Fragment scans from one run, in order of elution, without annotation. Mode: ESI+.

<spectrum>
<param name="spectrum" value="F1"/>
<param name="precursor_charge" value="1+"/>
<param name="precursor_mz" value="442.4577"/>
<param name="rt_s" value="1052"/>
<masses>57.069 59.041 60.080 71.086 85.101 97.046 99.061 129.070 186.219 187.225 201.058 259.132 281.261 299.276 313.290 384.367 393.012 397.414 398.416 424.432 425.434</masses>
<heights>3 2 7 5 5 5 3 2 22 3 2 2 8 5 3 5 3 100 10 13 4</heights>
</spectrum>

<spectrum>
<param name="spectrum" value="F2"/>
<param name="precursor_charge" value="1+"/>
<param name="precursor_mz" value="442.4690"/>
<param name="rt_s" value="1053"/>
<masses>72.089 86.097 88.113 103.059 104.103 115.054 186.221 187.223 240.102 281.273 299.273 355.334 397.414 398.416 424.430</masses>
<heights>3 2 2 3 2 3 12 3 3 3 5 2 100 10 6</heights>
</spectrum>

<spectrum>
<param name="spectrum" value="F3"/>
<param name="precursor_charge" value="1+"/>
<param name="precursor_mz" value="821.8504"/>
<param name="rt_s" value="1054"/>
<masses>85.104 89.060 103.021 133.856 156.136 184.073 374.302 375.303 397.414 398.416 425.444 426.450</masses>
<heights>3 7 2 2 2 2 7 4 98 10 100 16</heights>
</spectrum>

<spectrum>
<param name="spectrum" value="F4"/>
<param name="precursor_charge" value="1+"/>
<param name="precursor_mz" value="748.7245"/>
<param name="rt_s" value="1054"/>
<masses>59.049 67.053 81.071 95.084 109.104 112.121 123.116 137.128 151.114 173.132 184.071 185.071 187.114 195.140 223.202 226.175 307.301 319.235 335.293 336.294 338.338 352.320 353.325 397.413 398.415 407.157 419.395 726.941</masses>
<heights>2 3 2 7 3 3 2 4 3 4 25 2 5 3 2 4 3 3 50 10 3 81 7 100 12 3 2 3</heights>
</spectrum>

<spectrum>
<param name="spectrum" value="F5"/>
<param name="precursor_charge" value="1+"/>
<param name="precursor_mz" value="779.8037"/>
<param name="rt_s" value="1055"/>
<masses>71.083 87.043 146.981 172.203 184.071 186.220 383.362 383.398 384.403 397.415 398.419 459.244 495.807 518.316 519.319 762.208</masses>
<heights>2 3 2 3 2 4 15 100 6 77 13 2 3 4 3 2</heights>
</spectrum>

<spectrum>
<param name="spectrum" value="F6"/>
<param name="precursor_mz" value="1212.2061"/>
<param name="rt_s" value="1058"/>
<masses>419.395 815.800 816.451 816.586 816.804 1012.495 1013.493 1212.206</masses>
<heights>6 65 1 1 9 2 3 100</heights>
</spectrum>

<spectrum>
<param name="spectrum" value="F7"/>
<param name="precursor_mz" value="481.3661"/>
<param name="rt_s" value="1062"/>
<masses>62.060 208.963 435.354 442.788 449.326 463.294 479.031 481.366</masses>
<heights>2 1 1 4 1 2 1 100</heights>
</spectrum>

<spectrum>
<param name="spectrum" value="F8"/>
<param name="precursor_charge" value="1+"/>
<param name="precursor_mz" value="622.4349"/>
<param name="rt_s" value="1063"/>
<masses>57.070 71.084 113.096 184.039 184.074 211.215 304.233 320.192 416.387 456.336 470.356 477.324 492.339 536.786 565.539 606.591 622.435</masses>
<heights>1 2 2 1 15 1 1 2 2 1 3 1 2 2 1 1 100</heights>
</spectrum>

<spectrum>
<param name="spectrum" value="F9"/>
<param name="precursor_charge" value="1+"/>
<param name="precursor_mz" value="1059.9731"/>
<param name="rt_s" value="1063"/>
<masses>267.165 397.414 398.420 419.399 607.388 663.478 663.568 664.481 664.571 1059.972</masses>
<heights>5 53 4 4 2 100 64 26 8 33</heights>
</spectrum>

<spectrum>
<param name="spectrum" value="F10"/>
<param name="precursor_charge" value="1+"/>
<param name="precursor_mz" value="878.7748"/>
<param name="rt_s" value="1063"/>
<masses>80.947 84.958 89.056 133.090 136.928 170.065 227.137 233.194 253.169 270.173 297.182 338.248 397.413 419.393 459.245 481.367 481.536 482.369 482.476 483.239 483.354 497.365 632.926 815.092 846.417 847.423 878.775</masses>
<heights>3 6 3 3 5 2 4 4 2 4 5 3 3 4 4 100 2 87 3 2 11 3 3 2 6 2 87</heights>
</spectrum>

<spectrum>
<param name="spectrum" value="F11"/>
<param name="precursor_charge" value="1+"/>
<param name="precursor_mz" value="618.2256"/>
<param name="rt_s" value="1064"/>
<masses>57.069 58.071 83.049 85.102 90.975 100.122 172.037 292.232 302.074 316.180 337.199 357.265 359.267 426.522 455.335 456.330 457.339 457.851 469.347 470.351 470.897 471.353 472.361 481.353 554.316 559.325 618.224</masses>
<heights>39 5 12 14 13 13 1 6 18 3 5 9 7 6 6 9 10 2 27 51 1 38 3 13 8 8 100</heights>
</spectrum>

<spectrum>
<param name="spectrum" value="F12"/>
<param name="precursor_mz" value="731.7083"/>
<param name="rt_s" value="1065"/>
<masses>283.218 335.212 335.304 336.127 336.302 340.328 367.375 397.411 398.413 419.398 420.394 453.191 633.498 699.374 731.707</masses>
<heights>1 2 10 1 2 1 1 1 2 11 1 1 1 1 100</heights>
</spectrum>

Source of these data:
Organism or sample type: Mus musculus
MS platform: 6545 Q-TOF LC/MS
Preparation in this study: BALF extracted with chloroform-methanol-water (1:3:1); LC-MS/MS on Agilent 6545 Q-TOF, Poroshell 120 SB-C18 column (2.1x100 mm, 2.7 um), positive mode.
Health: ARDS model
Extract: chloroform-methanol-water (1:3:1)
Latitude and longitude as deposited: 40.00 N, 83.02 W
Treatment: sham (no EV treatment)
Material: bronchoalveolar lavage fluid
Dataset: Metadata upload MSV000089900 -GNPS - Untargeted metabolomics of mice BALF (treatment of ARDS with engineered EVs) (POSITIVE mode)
